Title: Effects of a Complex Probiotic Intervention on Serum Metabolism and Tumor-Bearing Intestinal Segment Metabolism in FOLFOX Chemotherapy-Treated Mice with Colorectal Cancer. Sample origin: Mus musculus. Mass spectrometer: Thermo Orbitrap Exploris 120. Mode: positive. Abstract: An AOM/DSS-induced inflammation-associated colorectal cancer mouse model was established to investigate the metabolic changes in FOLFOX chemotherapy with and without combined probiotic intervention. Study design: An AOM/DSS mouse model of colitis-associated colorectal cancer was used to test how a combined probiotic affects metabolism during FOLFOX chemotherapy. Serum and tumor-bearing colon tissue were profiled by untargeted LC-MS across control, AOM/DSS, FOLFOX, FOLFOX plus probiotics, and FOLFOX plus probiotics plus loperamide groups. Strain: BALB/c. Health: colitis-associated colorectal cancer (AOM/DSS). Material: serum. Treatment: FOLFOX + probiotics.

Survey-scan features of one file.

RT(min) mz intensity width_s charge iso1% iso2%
3.17 171.017 1.5e6 3 - - -
3.17 164.074 1.3e6 3 1 8 5
3.17 147.047 1.3e6 3 - - -
3.17 83.060 7.9e5 12 1 6 -
3.17 155.043 7.1e5 3 - - -
3.17 274.274 3.9e5 12 1 17 -
3.17 97.076 3.2e5 12 - - -
3.17 175.071 2.7e5 3 - - -
3.17 245.150 2.5e5 3 - - -
3.17 202.119 2.3e5 8 - - -
3.17 184.072 2.3e5 4 - - -
3.17 402.098 1.8e5 5 - - -
3.17 446.136 1.8e5 4 - - -
3.17 108.056 1.8e5 9 - - -
3.17 89.071 1.7e5 9 - - -
3.17 758.570 1.6e5 11 1 60 -
3.17 786.601 1.5e5 11 1 52 -
3.17 87.055 1.4e5 8 - - -
3.17 281.090 1.3e5 9 - - -
3.17 213.027 1.2e5 4 - - -
3.17 85.029 1.2e5 2 - - -
3.17 152.071 1.1e5 7 - - -
3.17 125.071 1.1e5 11 - - -
3.17 72.044 1.1e5 4 - - -
3.17 129.102 1.1e5 12 - - -
3.17 106.086 1.0e5 10 - - -
3.17 442.194 1.0e5 3 - - -
3.17 216.134 9.5e4 9 - - -
3.17 188.176 9.4e4 12 - - -
3.17 199.180 9.3e4 12 - - -
3.17 119.016 8.7e4 5 - - -
3.17 145.108 8.5e4 12 - - -
3.17 279.093 8.3e4 11 - - -
3.17 290.269 8.2e4 11 - - -
3.17 482.405 7.5e4 9 - - -
3.17 158.154 7.0e4 10 - - -
3.17 203.150 7.0e4 10 - - -
3.17 167.048 6.7e4 12 - - -
3.17 233.915 6.7e4 8 - - -
3.17 731.607 6.6e4 10 1 45 -
